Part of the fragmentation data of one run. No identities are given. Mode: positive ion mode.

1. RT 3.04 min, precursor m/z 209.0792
strong [> 20 %]: [209.0810,149.0587]
weak [≤ 20 %]: [202.9393,186.9641,166.9815,144.0004,130.9890,128.9851,105.0343,84.9594]

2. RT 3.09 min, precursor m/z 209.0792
strong [> 20 %]: [209.0795,125.9872]
weak [≤ 20 %]: [185.0151,155.1532,149.0634,131.0014,127.0517,125.9698,123.1241,107.0505]

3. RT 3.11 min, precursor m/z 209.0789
strong [> 20 %]: [209.0791,179.9844,174.0081,167.0368,151.1179,131.0059,87.0461]
weak [≤ 20 %]: [200.0221,191.0748,176.0545]

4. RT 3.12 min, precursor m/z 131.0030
strong [> 20 %]: [131.0020,129.0208,125.0027,122.0211,113.9659,95.0105,90.9051,89.9320,86.1009,84.9622]

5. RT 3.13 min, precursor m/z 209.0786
strong [> 20 %]: [209.0775,150.0968,125.0379]
weak [≤ 20 %]: [187.9692,187.0327,175.0279,173.9813,149.0169,125.9902,89.0634]

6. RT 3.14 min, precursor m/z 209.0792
strong [> 20 %]: [209.0805]
weak [≤ 20 %]: [204.9335,191.1234,170.9558,169.0147,167.0724,149.0616,132.0247,125.9878,93.0333]

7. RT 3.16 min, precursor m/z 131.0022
strong [> 20 %]: [131.0000,121.9666,113.9658,112.0289,99.0156,97.0083,96.0102,87.0050,86.0197,84.9640]

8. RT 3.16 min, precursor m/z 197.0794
strong [> 20 %]: [197.0800,98.9839]
weak [≤ 20 %]: [189.9638,181.9435,180.1471,149.9548,138.9506,125.0255,125.0016,95.0844]

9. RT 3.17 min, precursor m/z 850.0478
strong [> 20 %]: [809.0112,807.9973]
weak [≤ 20 %]: [850.0517,711.9895,608.3244,566.1474,561.3639,559.3246,520.9171,319.9339]

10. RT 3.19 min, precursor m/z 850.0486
strong [> 20 %]: [809.0005,807.9987]
weak [≤ 20 %]: [675.9871,564.3672,541.1072,344.9366,269.0160,268.9185,250.9103,221.8738]

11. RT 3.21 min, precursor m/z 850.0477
strong [> 20 %]: [809.0018,807.9981]
weak [≤ 20 %]: [850.0493,622.0367,411.8583,279.9189,248.9984,246.9195,228.9115,176.9894]

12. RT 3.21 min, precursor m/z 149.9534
strong [> 20 %]: [121.9715,105.9639]
weak [≤ 20 %]: [140.0137,132.0054,122.0999,119.9513,108.9268,102.9714,93.0588,88.9489]

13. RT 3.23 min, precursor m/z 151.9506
strong [> 20 %]: [107.9607]
weak [≤ 20 %]: [149.0114,140.0411,136.9345,121.0621,118.9467,115.0060,108.0354,107.9292,84.0178]

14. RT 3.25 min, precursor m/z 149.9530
strong [> 20 %]: [132.0040,105.9649]
weak [≤ 20 %]: [149.9550,131.9321,127.0000,123.9735,107.9285,105.0352,101.0161,88.0142]

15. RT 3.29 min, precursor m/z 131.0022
strong [> 20 %]: [119.0159,113.9642,113.0630,112.0278,102.9297,90.9048,88.0161,84.9597,84.0161,75.0113]

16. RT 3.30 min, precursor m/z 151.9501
strong [> 20 %]: [108.9626,107.9602]
weak [≤ 20 %]: [150.0261,146.9832,140.0491,133.0225,113.9631,109.9613,89.0547,82.9436]

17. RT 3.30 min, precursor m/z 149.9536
strong [> 20 %]: [105.9652]
weak [≤ 20 %]: [145.0200,144.9491,132.0042,130.9565,122.0963,116.9666,116.9342,106.9692,86.9763]

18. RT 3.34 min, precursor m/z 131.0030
strong [> 20 %]: [121.9631,120.0254,112.9922,112.0288,111.0222,98.9792,91.0064,80.9926,78.9985,75.0105]

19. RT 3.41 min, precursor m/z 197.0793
strong [> 20 %]: [197.0769]
weak [≤ 20 %]: [190.9984,179.0641,174.9749,173.9475,159.0640,125.9655,123.0432,97.0643,83.0104]

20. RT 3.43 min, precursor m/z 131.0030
strong [> 20 %]: [121.9670,120.0307,117.0443,103.9486,99.0141,93.0176,90.9111,84.9637,84.0164,80.9351]

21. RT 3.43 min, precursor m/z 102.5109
strong [> 20 %]: [97.0286,88.0242,79.0193]
weak [≤ 20 %]: [88.0661]

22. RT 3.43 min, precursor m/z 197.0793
strong [> 20 %]: [197.0805,126.9544,123.0430,109.9587,93.0526]
weak [≤ 20 %]: [192.0013,171.9673,128.0208,121.1067,97.0238]

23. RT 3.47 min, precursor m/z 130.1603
strong [> 20 %]: [130.1594]
weak [≤ 20 %]: [113.9634,103.0088,99.0163,93.0206,89.0049,87.0559,86.9766,84.9616,80.9943]

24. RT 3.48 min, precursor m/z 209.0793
strong [> 20 %]: [209.0797]
weak [≤ 20 %]: [176.0173,175.1012,163.0181,157.9476,150.9356,149.0125,143.9984,131.0009,84.9596]

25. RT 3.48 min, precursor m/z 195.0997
strong [> 20 %]: [195.0980,153.9490,109.9593]
weak [≤ 20 %]: [171.9659,167.0290,154.9512,152.9535,138.0676,135.0454,108.9621]

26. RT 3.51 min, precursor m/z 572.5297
strong [> 20 %]: [526.9946,526.5026,266.8658]
weak [≤ 20 %]: [497.8750,471.8979,457.8812,411.0467,221.0244,112.9995,82.9827]

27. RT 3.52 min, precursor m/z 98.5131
strong [> 20 %]: [96.0095,87.0053]
weak [≤ 20 %]: [88.0247,82.9976,80.9466,77.9985]

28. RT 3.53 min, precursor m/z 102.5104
strong [> 20 %]: [97.0287,88.0242,79.0198]
weak [≤ 20 %]: [100.0071,96.9165,91.0288,91.0024,90.0169,88.1016]

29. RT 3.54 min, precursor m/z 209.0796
strong [> 20 %]: [209.0765,149.1157,84.9621]
weak [≤ 20 %]: [197.0055,186.9838,163.0783,131.0713,123.0411,114.0292,112.0273]

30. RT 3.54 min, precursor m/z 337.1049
strong [> 20 %]: [337.1069,171.0988,162.0573]
weak [≤ 20 %]: [317.3844,315.8573,290.8864,251.1438,168.1079,137.1355,133.0359]

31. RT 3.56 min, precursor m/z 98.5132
strong [> 20 %]: [96.0103,88.0061,87.0050,78.0003]
weak [≤ 20 %]: [90.9472,87.0698,83.0025]

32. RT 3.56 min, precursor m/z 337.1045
strong [> 20 %]: [337.1049,290.8765,171.0992,162.0563]
weak [≤ 20 %]: [246.0773,242.0601,233.0718,224.9794,194.9118,113.9633]

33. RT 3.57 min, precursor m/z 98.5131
strong [> 20 %]: [96.0088,87.0063]
weak [≤ 20 %]: [80.9255,78.9828]

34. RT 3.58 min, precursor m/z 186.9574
strong [> 20 %]: [181.9514,163.9392,163.1144,163.0269,163.0045,133.9671,128.9490,109.0643,77.0079]
weak [≤ 20 %]: [163.1912]

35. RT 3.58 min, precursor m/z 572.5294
strong [> 20 %]: [527.0078,526.5029]
weak [≤ 20 %]: [510.7225,454.9122,300.8211,260.9576,243.0564,188.0158,160.9376,136.0764]

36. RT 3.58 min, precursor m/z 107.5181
strong [> 20 %]: [93.0217,87.0045,86.0076]
weak [≤ 20 %]: [105.9629,98.9446,95.0136,88.9540,84.0183,80.9928,77.9994]

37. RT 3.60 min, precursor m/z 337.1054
strong [> 20 %]: [337.1025]
weak [≤ 20 %]: [315.8743,270.9633,262.1179,247.0554,213.9258,162.0570,144.9793,115.0776,105.0708]

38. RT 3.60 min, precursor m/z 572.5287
strong [> 20 %]: [526.5063,383.8499,167.0218]
weak [≤ 20 %]: [565.9625,551.5048,527.0409,398.0766,355.1247,352.7918,112.0299]

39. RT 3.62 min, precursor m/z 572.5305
strong [> 20 %]: [526.5077]
weak [≤ 20 %]: [543.9832,437.3506,362.8893,308.8809,227.9347,202.9622,142.9824,139.0121,138.0150]

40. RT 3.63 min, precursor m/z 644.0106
strong [> 20 %]: [644.0121,497.8708]
weak [≤ 20 %]: [521.1481,475.8367,348.8738,275.0236,267.9345,266.9144,197.0786,150.9710]

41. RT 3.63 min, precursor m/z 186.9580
strong [> 20 %]: [181.9518,181.1270,181.0379,163.9433,163.1164,146.9597,128.9547,109.0632,99.0634]
weak [≤ 20 %]: [169.0913]

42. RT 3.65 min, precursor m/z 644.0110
strong [> 20 %]: [644.0090]
weak [≤ 20 %]: [555.7891,476.8531,445.4500,384.4745,336.8354,319.2900,312.8755,306.0586,303.0620]

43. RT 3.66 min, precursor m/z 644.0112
strong [> 20 %]: [644.0084]
weak [≤ 20 %]: [622.0500,595.5742,497.5492,496.6881,495.4086,433.8832,416.3639,412.9598,246.0422]

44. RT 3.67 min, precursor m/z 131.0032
strong [> 20 %]: [126.0284,121.9673,119.0141,116.9706,113.9643,112.0288,108.9174,99.0151,88.0107,78.9991]

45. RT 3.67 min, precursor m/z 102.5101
strong [> 20 %]: [97.0287,88.0237,79.0194]
weak [≤ 20 %]: [89.0261]

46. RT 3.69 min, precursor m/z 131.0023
strong [> 20 %]: [131.0035,122.0203,121.9691,110.0178,107.0308,104.0087,97.0189,93.0250,88.9598,80.9311]

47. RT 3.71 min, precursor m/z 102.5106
strong [> 20 %]: [97.0288,88.0243,79.0189]
weak [≤ 20 %]: [88.0993,84.9604,77.0186]

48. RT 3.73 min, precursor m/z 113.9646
strong [> 20 %]: [113.9641,92.0009,91.0038]
weak [≤ 20 %]: [109.9399,101.0033,100.9440,97.0291,90.9572,85.0112,83.0620]

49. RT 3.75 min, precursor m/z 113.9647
strong [> 20 %]: [113.9652,108.9586,100.0076,91.0023,90.9482,81.9958]
weak [≤ 20 %]: [103.0085,97.0651,92.0020,87.9934]

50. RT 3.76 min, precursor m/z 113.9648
strong [> 20 %]: [113.9645,91.0027]
weak [≤ 20 %]: [108.9583,103.0138,100.9431,100.0086,92.0044,90.9464,86.9931,81.9994]

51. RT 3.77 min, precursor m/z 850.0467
strong [> 20 %]: [808.0022]
weak [≤ 20 %]: [850.0515,808.9974,693.9765,631.5262,563.9717,538.9917,464.5033,299.9264,228.1530]

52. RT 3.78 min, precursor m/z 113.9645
strong [> 20 %]: [113.9657,91.0020,90.9477]
weak [≤ 20 %]: [111.0352,102.0110,101.0051,100.0077,99.9557,91.9986,82.9979]

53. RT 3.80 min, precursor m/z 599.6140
strong [> 20 %]: [599.6160,574.2885,569.2596,513.2259,445.2420,217.0803,189.0879,129.1008,120.0807,86.0993]

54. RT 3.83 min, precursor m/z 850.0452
strong [> 20 %]: [808.9996,808.0031]
weak [≤ 20 %]: [850.0527,663.6603,660.0264,541.9708,478.5172,425.3294,248.9161,227.9310]

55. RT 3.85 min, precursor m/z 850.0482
strong [> 20 %]: [850.0413,808.9977,808.0014]
weak [≤ 20 %]: [824.5880,810.0024,675.9766,655.9582,644.7537,537.4530,450.8946]

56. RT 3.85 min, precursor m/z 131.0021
strong [> 20 %]: [130.9984,122.0212,121.0326,117.0450,112.9951,103.9566,102.0284,100.0387,89.9414,89.0370]

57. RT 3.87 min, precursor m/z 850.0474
strong [> 20 %]: [807.9986,675.9818]
weak [≤ 20 %]: [850.0384,809.0200,745.9223,622.0232,618.3137,227.9241,194.8934,155.9755]

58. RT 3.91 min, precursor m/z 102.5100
strong [> 20 %]: [97.0296,88.0250,79.0194]
weak [≤ 20 %]: [98.0284,91.0015,89.0208,87.9353,85.0304]

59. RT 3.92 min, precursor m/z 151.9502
strong [> 20 %]: [108.9609,107.9593]
weak [≤ 20 %]: [140.0408,129.9802,127.9810,118.0467,111.0782,110.0138,109.9587,89.0638]

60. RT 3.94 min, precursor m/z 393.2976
strong [> 20 %]: [393.2948]
weak [≤ 20 %]: [317.9832,291.1919,275.1683,216.8966,194.9508,191.0749,184.9894,138.0051,131.0020]

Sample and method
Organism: Mus musculus
Instrument: maXis 4G
Preparation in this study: Plasma extracted with 100% methanol, lyophilized, resuspended in 50:50 methanol:water; undiluted and 10x dilution injected; LC-MS/MS on maXis 4G qTOF.
Study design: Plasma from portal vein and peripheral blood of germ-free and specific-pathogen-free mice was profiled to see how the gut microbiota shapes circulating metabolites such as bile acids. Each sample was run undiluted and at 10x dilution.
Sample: material: peripheral blood plasma; setting: specific-pathogen-free; dose: 10x dilution; extract: methanol
Data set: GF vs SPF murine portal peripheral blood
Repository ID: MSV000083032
